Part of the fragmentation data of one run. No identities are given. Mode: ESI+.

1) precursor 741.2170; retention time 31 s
166.0859 100
120.0808 34
167.0890 10
121.0843 3
149.0590 2

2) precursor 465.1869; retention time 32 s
120.0807 100
166.0858 83
138.0549 20
121.0837 11
167.0898 9
149.0610 7
131.0478 6
120.0440 4
103.0538 4
129.0981 3
84.0819 2
302.1123 2
231.0781 2

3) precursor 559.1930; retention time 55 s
188.0704 100
205.0969 26
189.0738 13
146.0598 13
159.0916 4
206.1000 3
144.0805 3

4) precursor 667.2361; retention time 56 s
188.0704 100
205.0971 29
622.0276 14
146.0602 11
189.0729 10
159.0901 6
163.0397 5
206.1016 4
144.0795 4
132.0800 2

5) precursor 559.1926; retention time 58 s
188.0707 100
205.0969 29
146.0600 16
189.0739 14
335.1208 8
229.0612 5
257.0593 4
159.0933 4
317.1101 3
383.1012 3
129.1000 3

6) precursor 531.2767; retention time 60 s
228.1338 100
117.1018 32
200.1383 25
205.0816 21
211.1063 20
327.2017 17
183.1133 16
304.1516 15
148.0607 13
529.1488 12
229.1376 11
187.0715 10
414.1991 9
72.0823 8
194.0804 6
157.0968 5
159.0820 5
367.1020 5

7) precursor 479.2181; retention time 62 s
233.0957 100
185.0920 79
167.0804 55
261.0893 42
219.1336 27
121.0642 22
234.0993 17
145.0522 15
187.0749 14
127.0384 13
203.1194 12
201.1225 10
215.0826 9
186.0972 8
243.0780 8
85.0299 7
97.0283 7
140.0688 6

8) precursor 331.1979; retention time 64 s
149.0594 100
129.1022 40
105.0336 29
173.1271 22
86.0977 21
84.0816 13
217.1188 11
150.0625 10
155.0800 9
173.0911 7
132.1042 7
151.0842 6
301.2236 5
106.0383 5
136.0738 5
216.1344 4
171.1121 4
132.0435 4

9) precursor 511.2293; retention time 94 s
144.0804 100
217.0974 59
145.0841 14
218.1007 10
219.1120 3
171.0899 2

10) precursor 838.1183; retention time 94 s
622.0291 100
217.0969 22
623.0316 15
144.0803 14
218.1012 3
624.0338 2

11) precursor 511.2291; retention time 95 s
144.0804 100
217.0967 52
145.0843 12
218.0997 8
120.0805 3
173.1029 2
171.0906 2

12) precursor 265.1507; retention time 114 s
177.0543 100
145.0281 86
117.0335 20
149.0595 19
178.0582 9
146.0317 8
123.0444 8
134.0363 3
89.0395 2
222.1126 2

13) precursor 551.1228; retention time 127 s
163.0388 100
429.0701 18
164.0426 12
411.0587 11
145.0278 7
135.0435 7
393.0486 6
273.0296 6
249.0284 5
374.0774 4
405.0719 4
231.0151 3
430.0742 3
117.0315 3
387.0561 2
423.0798 2
447.0809 2
323.0402 2

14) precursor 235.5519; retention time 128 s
163.0380 100
135.0446 37
117.0334 31
145.0264 30
143.0011 22
231.0172 14
185.0116 10
203.0242 10
110.0719 10
124.9911 10
164.0424 9
161.0126 8
89.0385 8
213.0067 7
170.9942 6
167.0022 6
169.0179 6
179.0230 6

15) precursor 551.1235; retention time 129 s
163.0388 100
429.0703 21
411.0599 17
164.0428 9
135.0436 8
273.0260 8
145.0282 7
405.0694 6
231.0161 5
393.0480 5
374.0734 5
430.0723 4
379.0519 3
412.0635 3
249.0267 3
255.0159 3
361.0429 3
213.0056 2

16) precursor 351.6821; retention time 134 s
163.0382 100
135.0432 22
136.0752 17
145.0280 17
156.0758 12
117.0328 7
110.0711 6
177.0537 3

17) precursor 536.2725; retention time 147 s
177.0533 100
354.2117 39
203.0644 36
175.1177 35
371.2397 35
175.0702 33
136.0747 32
129.1024 29
357.1988 25
529.3068 24
127.0856 23
157.0596 22
249.1547 20
145.0273 17
169.1327 14
277.1521 14
404.2246 14
242.1123 14

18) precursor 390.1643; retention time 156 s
222.1101 100
179.0142 53
123.0426 41
310.2096 19
130.0483 16
165.0530 12
223.1132 12
84.0445 10
293.1836 10
366.1811 8
155.1164 8
120.0797 6
221.0242 6
163.0359 6
129.1001 5
203.0139 5
292.0975 5
180.0173 5

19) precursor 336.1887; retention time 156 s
120.0796 100
86.0966 13
129.1011 11
121.0829 9
233.1609 5
189.1213 5
84.0810 4
103.0525 4
110.0695 4
136.0741 3

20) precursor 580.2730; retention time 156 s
529.7496 100
580.2726 83
171.1114 66
129.1010 47
70.0662 46
530.2518 45
199.1046 43
334.1740 38
212.1007 33
217.1327 25
254.1209 25
571.7592 24
120.0797 22
184.1061 21
167.0782 20
337.1010 20
153.1010 18
110.0701 18

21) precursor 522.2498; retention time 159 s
120.0792 100
165.1004 45
276.1302 21
129.1011 17
229.1142 14
121.0817 11
259.1043 10
183.1105 9
136.0740 9
242.0780 8
186.0894 8
357.1740 7
405.1718 7
166.1028 6
258.1068 6
260.1943 5
212.1013 5
147.0741 5

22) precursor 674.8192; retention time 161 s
136.0735 100
278.1091 57
233.0882 30
480.1651 27
371.2345 21
250.1146 19
261.0829 19
674.8184 18
354.2087 18
317.1042 17
463.1398 15
175.1162 14
202.0791 12
365.1379 10
357.1941 9
279.1112 8
579.2274 8
529.3013 8

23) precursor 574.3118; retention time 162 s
299.1669 100
157.1312 65
200.1363 61
185.1257 56
228.1308 36
300.1697 20
86.0960 15
412.2496 12
384.2547 12
183.1097 9
186.1279 7
315.1626 7
256.1265 7
201.1377 7
158.1344 6
229.1336 5
390.1932 5
499.2809 4

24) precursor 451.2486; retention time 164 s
136.0736 100
235.1404 37
263.1350 12
249.1557 12
189.1206 11
137.0763 9
86.0962 7
236.1436 6
277.1501 4
72.0811 3

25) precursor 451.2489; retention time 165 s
136.0734 100
235.1402 31
249.1557 11
263.1346 10
86.0958 10
137.0763 9
189.1205 8
236.1442 5
129.1005 4
277.1497 4
72.0818 4
120.0800 3
110.0701 3
119.0471 2

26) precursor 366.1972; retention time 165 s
173.1261 100
128.1051 19
129.1011 15
120.0791 12
136.0738 12
174.1288 10
101.0697 9
166.0825 7
72.0814 5
201.1202 5
155.1159 3
74.0607 3
110.0943 3
110.0708 2
84.0807 2

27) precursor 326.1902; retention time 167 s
303.1411 100
136.0739 33
320.1674 30
86.0964 19
185.1008 18
304.1436 18
261.1194 15
112.0861 10
120.0792 9
286.1137 8
244.0931 7
225.1666 7
115.0843 7
129.0993 6
321.1689 6
138.0644 6
233.1238 4
276.1776 4

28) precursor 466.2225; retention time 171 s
136.0733 100
193.0940 93
212.0879 24
221.0885 19
187.1043 18
229.1148 17
166.0839 16
194.0972 12
246.1408 11
141.1001 11
137.0759 11
336.1144 10
200.1364 8
129.1003 7
87.0548 5
86.0958 4
278.1076 4
279.0933 4

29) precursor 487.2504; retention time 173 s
173.1252 100
156.0738 55
136.0733 35
201.1191 23
200.0991 21
110.0697 17
269.1554 15
128.1044 11
271.1348 10
292.1249 10
174.1284 9
129.1002 9
363.1599 9
143.0786 9
235.1034 8
340.1917 7
101.0695 7
434.1963 7

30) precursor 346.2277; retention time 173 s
187.1407 100
86.0958 21
142.1200 20
101.0696 10
143.1160 9
188.1434 9
74.0599 4
169.1303 3
124.1103 3
126.1256 3
215.1357 3

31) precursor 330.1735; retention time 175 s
136.0730 100
156.0740 60
110.0694 41
119.0471 24
200.1355 21
91.0532 17
137.0766 9
155.1148 9
86.0958 9
183.1101 9
141.0994 8
147.0414 8
269.1552 7
149.0566 5
157.0761 4
233.0871 4
251.1463 4
129.1000 3

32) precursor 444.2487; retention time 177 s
177.0511 100
145.0254 27
178.0542 11
129.1000 5
149.0571 4
146.0296 3
117.0308 3
141.0156 3
136.0729 3
86.0961 2
199.1760 2

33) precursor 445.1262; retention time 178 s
177.0509 100
145.0254 29
178.0544 12
86.0955 4
199.1754 4
117.0310 4
149.0571 3
129.0998 3
201.1193 3
146.0284 3
141.0161 3
136.0731 3
156.0734 2

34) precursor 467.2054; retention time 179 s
187.1039 100
166.0828 47
120.0781 32
129.0991 28
253.1116 27
188.1081 17
163.0350 16
220.0930 15
215.0977 15
86.0951 14
136.0729 13
142.0828 13
207.1097 12
110.0700 12
169.0935 9
308.1896 7
167.0876 7
291.0762 7

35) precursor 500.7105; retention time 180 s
222.1079 100
123.0415 63
293.1802 55
179.0124 39
130.0469 24
463.1948 17
223.1112 15
165.0514 11
169.0932 11
376.1653 11
294.1831 11
349.1516 10
278.0788 10
463.6973 9
136.0728 8
84.0434 7
254.0794 7
195.0069 7

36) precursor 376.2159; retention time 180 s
120.0782 100
116.0684 29
233.1608 24
86.0955 19
121.0811 9
129.0988 7
234.1620 4
136.0736 4
70.0657 4
110.0700 4
103.0535 3
188.0675 3
84.0794 3
87.0989 2
229.1503 2

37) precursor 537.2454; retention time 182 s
249.1181 100
120.0785 36
277.1124 35
261.1399 34
231.1082 29
535.2743 19
148.0570 18
86.0955 16
250.1214 14
233.1598 9
259.1016 9
186.0881 7
204.0979 6
102.0537 6
278.1150 6
232.1106 5
262.1429 5
129.0995 4

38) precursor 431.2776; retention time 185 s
173.1245 100
183.1086 53
201.1190 43
231.1651 25
128.1044 15
72.0810 13
282.1750 11
155.1145 9
174.1281 9
129.1005 7
132.0990 6
184.1104 6
202.1211 4
136.0721 4
138.0881 4
120.0777 3
232.1672 3
86.0953 3

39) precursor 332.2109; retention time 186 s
86.0955 100
132.0989 99
173.1248 96
219.1290 74
201.1194 27
149.0558 15
183.1089 9
220.1322 7
174.1279 7
155.1146 6
133.1019 6
120.0792 5
110.0689 5
129.0988 5
128.1029 4
87.0990 4
125.1024 4
60.0463 3

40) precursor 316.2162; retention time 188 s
149.0559 100
86.0952 75
132.0989 61
159.0873 40
188.0665 39
120.0775 36
157.1312 35
129.0996 33
105.0313 27
203.1351 21
146.0565 19
84.0811 19
144.0782 17
132.0789 17
110.0700 13
136.0719 13
197.0983 12
185.1247 11

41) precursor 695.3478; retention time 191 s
695.3481 100
222.1068 19
293.1786 11
531.3043 3
223.1097 2
457.2220 2
294.1815 2
513.2949 2
474.2490 1
221.1228 1
532.3063 1
678.3259 1
693.3318 1
458.2256 1
236.1222 1

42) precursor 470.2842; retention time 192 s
187.1031 100
143.1140 41
129.0989 28
171.1088 27
86.0952 24
188.1050 13
136.0722 13
120.0782 12
84.0796 11
70.0645 7
222.1033 6
201.1154 4
110.0694 4
300.1846 4
72.0803 4
199.1024 3
197.1243 3
226.1453 3

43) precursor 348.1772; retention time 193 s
123.0409 100
222.1066 73
293.1783 26
165.0501 12
223.1098 9
124.0441 8
112.1096 6
129.1351 5
137.0558 5
294.1813 4

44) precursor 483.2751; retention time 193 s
169.1291 100
328.2148 72
226.1487 55
197.1233 50
129.0990 43
189.0815 21
126.0516 20
171.0720 16
329.2169 14
170.1317 13
70.0649 12
296.1160 11
456.3065 10
422.2653 10
353.2091 9
231.1648 9
254.1434 9
199.0661 9

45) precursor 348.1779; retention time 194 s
123.0411 100
222.1066 68
293.1784 23
165.0502 11
223.1094 8
124.0448 7
137.0567 7
112.1095 5
120.0779 5
86.0948 4
129.1350 4
166.0810 3
294.1803 3
84.0795 2

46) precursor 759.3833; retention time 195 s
759.3810 100
129.0993 34
147.0729 20
326.1627 19
227.0976 17
701.8159 15
358.1636 13
246.1380 13
637.3159 12
84.0795 11
211.1382 11
244.1230 11
341.1374 11
636.8157 11
683.3177 10
340.1765 9
686.3502 9
296.1883 9

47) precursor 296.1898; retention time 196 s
120.0778 100
129.0989 66
103.0518 20
84.0798 14
121.0812 7
200.1349 7
270.1743 5
130.1023 4
224.1708 4
86.0944 3
197.1604 3

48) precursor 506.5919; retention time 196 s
129.0987 100
86.0950 36
136.0722 36
120.0775 35
110.0688 24
84.0798 24
215.1338 22
350.1744 18
183.1442 16
159.0727 14
226.1123 14
102.0530 14
276.1652 13
253.1214 12
147.1081 12
140.0665 11
211.1395 11
156.0735 11

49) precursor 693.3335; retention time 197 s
693.3325 100
293.1787 42
531.3050 24
222.1070 23
220.0913 10
294.1820 8
532.3076 8
163.0347 5
513.2942 3
291.1632 3
223.1106 3
129.0988 2
455.2089 2
221.1213 2
691.3205 2
533.3128 1
457.2209 1
221.0943 1

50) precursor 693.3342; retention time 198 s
693.3342 100
293.1798 50
222.1076 34
531.3051 25
294.1826 8
220.0915 7
532.3102 7
163.0354 6
129.0991 5
223.1110 4
513.2958 4
691.3189 4
291.1636 4
169.1305 3
457.2234 3
226.1511 2
455.2074 2
221.1226 2

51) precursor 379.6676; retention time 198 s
110.0690 100
120.0785 31
231.1185 24
275.1203 21
129.0991 20
104.0510 19
247.1241 12
84.0434 12
176.1147 12
202.1027 10
102.0532 9
258.0917 9
155.0878 8
86.0961 8
146.0610 8
223.1513 8
166.0831 7
214.1057 6

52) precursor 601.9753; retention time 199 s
171.1442 100
233.0891 94
129.0986 89
205.0949 78
330.1310 42
86.0947 40
346.1712 36
157.0918 36
120.0773 34
199.1386 33
159.0721 28
216.0917 26
260.1896 26
72.0800 26
276.1628 24
229.0867 22
136.0716 21
261.1383 21

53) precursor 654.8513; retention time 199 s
171.1438 100
129.0989 77
157.1293 61
172.0659 38
199.1384 35
330.1314 32
159.0716 31
229.0854 29
86.0949 28
185.1232 25
486.3255 23
136.0717 22
120.0777 21
72.0801 21
84.0795 20
175.1132 18
201.1182 18
243.1006 18

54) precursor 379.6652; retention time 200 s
110.0685 100
120.0770 41
231.1177 29
86.0948 29
104.0500 27
275.1177 26
129.0975 25
185.1608 23
176.1134 20
247.1228 19
102.0529 14
146.0584 12
258.0910 11
169.1287 11
223.1486 11
166.0816 10
202.1038 10
84.0425 9

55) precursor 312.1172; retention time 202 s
177.0512 100
145.0255 98
117.0316 25
149.0568 20
178.0543 10
146.0293 8
134.0343 3
89.0372 3
118.0344 2

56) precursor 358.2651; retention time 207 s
86.0960 100
199.1772 38
177.0517 23
245.1819 19
145.0250 17
132.1003 6
216.1194 5
227.1714 5
87.0995 5
200.1795 5
143.0918 4
120.0786 3
129.1019 3
84.0795 3
149.0549 3
110.0684 2
202.1055 2

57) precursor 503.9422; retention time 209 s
157.0945 100
120.0793 91
185.0893 75
207.1098 64
129.1004 52
167.0786 44
86.0958 39
183.1473 31
214.0983 26
188.0681 24
205.0941 23
211.1408 22
184.1058 22
232.1089 19
318.1775 19
201.1205 17
242.0923 17
298.1724 17

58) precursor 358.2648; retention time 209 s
86.0961 100
199.1774 69
245.1816 10
200.1809 8
143.0916 7
227.1725 7
202.1032 6
216.1210 6
159.0627 6
129.1008 5
87.0978 4
120.0779 4
132.0990 4
123.1156 4
163.0709 3
84.0812 2

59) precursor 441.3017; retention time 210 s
185.1622 100
213.1568 62
116.0691 40
229.1515 30
86.0962 25
186.1658 12
214.1596 8
326.2403 4
230.1545 4
72.0817 3
117.0726 2

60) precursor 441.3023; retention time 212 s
185.1624 100
213.1568 58
116.0692 40
86.0961 32
229.1515 29
186.1655 13
214.1600 7
72.0817 4
326.2394 3
230.1551 3
117.0728 3
136.0744 2

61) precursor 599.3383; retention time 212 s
187.1052 100
173.1256 57
287.0949 13
129.1012 12
201.1206 11
86.0966 10
412.2879 9
188.1080 9
585.2914 7
372.1830 6
469.1982 6
487.2096 5
70.0665 5
174.1292 5
400.1771 5
572.2972 4
299.2038 4
384.2923 4

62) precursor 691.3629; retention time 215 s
261.0868 100
443.1910 83
233.0924 80
201.1208 60
173.1264 50
360.1552 45
461.2005 43
425.1802 43
542.2580 40
185.0897 24
183.1107 23
444.1937 22
314.1492 18
560.2680 17
342.1428 16
231.1669 16
282.1768 15
332.2150 14

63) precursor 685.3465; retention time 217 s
278.1100 100
391.1929 43
136.0736 29
279.1126 16
233.0897 12
250.1158 12
261.0838 11
392.1953 10
346.1716 9
199.1776 6
504.2780 6
227.1723 5
295.1621 5
459.2555 5
86.0960 5
200.1372 3
228.1296 3
129.1003 3

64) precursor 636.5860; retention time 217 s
396.2249 100
396.7263 48
397.2279 13
129.1002 11
300.1144 9
472.1968 9
169.1306 8
425.2347 7
454.1891 6
371.1534 6
136.0730 6
387.7122 6
197.1253 5
186.1210 5
203.0636 5
175.1171 5
585.2806 5
70.0658 5

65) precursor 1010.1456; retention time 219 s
1010.1455 100
110.0694 52
324.1241 37
209.0991 37
159.0889 24
181.1052 24
306.1167 14
1005.8916 12
1005.6415 11
175.1053 10
1006.1406 10
120.0783 9
991.3840 9
130.0627 9
959.6241 8
991.8889 8
991.6393 8
959.3729 7

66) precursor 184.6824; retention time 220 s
100.1107 100
126.1257 41
84.0792 15
127.1302 8
101.1126 4
143.1132 3

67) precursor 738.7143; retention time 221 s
472.2797 100
473.2833 21
300.1136 13
704.3604 10
425.2310 10
371.1497 9
472.1958 9
704.0281 9
454.1866 8
183.1466 8
169.1304 7
129.0998 7
197.1253 7
704.6945 6
185.0901 5
585.2779 5
211.1401 5
274.0984 5

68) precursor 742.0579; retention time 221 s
472.2818 100
742.0585 33
473.2842 25
300.1153 11
704.3641 11
425.2339 9
472.1981 9
704.0300 9
371.1509 9
454.1876 8
704.6988 8
169.1312 7
197.1255 6
183.1467 6
129.1004 6
211.1409 6
585.2805 5
185.0901 5

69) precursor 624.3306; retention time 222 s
622.0200 100
253.1146 19
166.0838 18
539.9980 11
185.1620 10
120.0791 9
570.3168 9
326.1666 9
448.2414 7
129.1003 6
187.1053 6
477.9824 4
358.1665 4
207.1100 4
558.0089 4
86.0960 3
448.7438 3
571.3186 3

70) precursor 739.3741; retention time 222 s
472.2814 100
473.2849 23
300.1139 12
425.2336 10
472.1985 10
704.0303 10
371.1514 9
454.1875 8
704.3635 8
129.1004 7
197.1248 7
183.1468 7
169.1313 7
274.0997 6
157.0948 6
86.0959 5
211.1406 5
185.0895 5

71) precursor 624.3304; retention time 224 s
622.0196 100
539.9981 11
477.9827 4
558.0095 4
166.0836 4
253.1143 4
475.9866 3
455.9813 2
570.3167 2
185.1629 2
393.9645 2
326.1659 2
120.0788 2

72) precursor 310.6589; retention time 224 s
120.0790 100
110.0702 70
212.1139 14
285.1297 13
268.1046 13
166.0593 12
223.1522 12
178.1314 10
103.0538 8
257.1358 8
121.0813 8
177.0977 6
224.1136 6
166.0859 5
251.1455 5
286.1341 4
111.0699 4
138.0613 4

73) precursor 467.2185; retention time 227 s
110.0694 100
181.0934 54
209.0880 38
120.0786 35
429.1802 26
401.1856 24
342.1487 23
223.1506 23
251.1452 16
285.1286 14
416.2217 13
70.0653 12
324.1387 12
257.1334 10
182.0963 8
430.1829 7
177.0980 7
111.0715 7

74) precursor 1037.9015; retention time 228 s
1037.9021 100
249.0933 93
435.1542 85
221.0989 55
320.1292 32
436.1567 19
159.0881 18
250.0955 13
110.0695 11
120.0786 10
1019.1458 10
1033.3949 10
130.0616 10
1019.3967 10
1033.6477 10
1033.8978 9
1034.1470 8
175.1036 8

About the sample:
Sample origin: Solanum tuberosum
Acquired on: maXis
Preparation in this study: C18 reversed-phase UHPLC on a Bruker maXis Impact, positive polarity, LC-MS and LC-MS/MS.
Method: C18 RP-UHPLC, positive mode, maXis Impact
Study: Food potato 2018
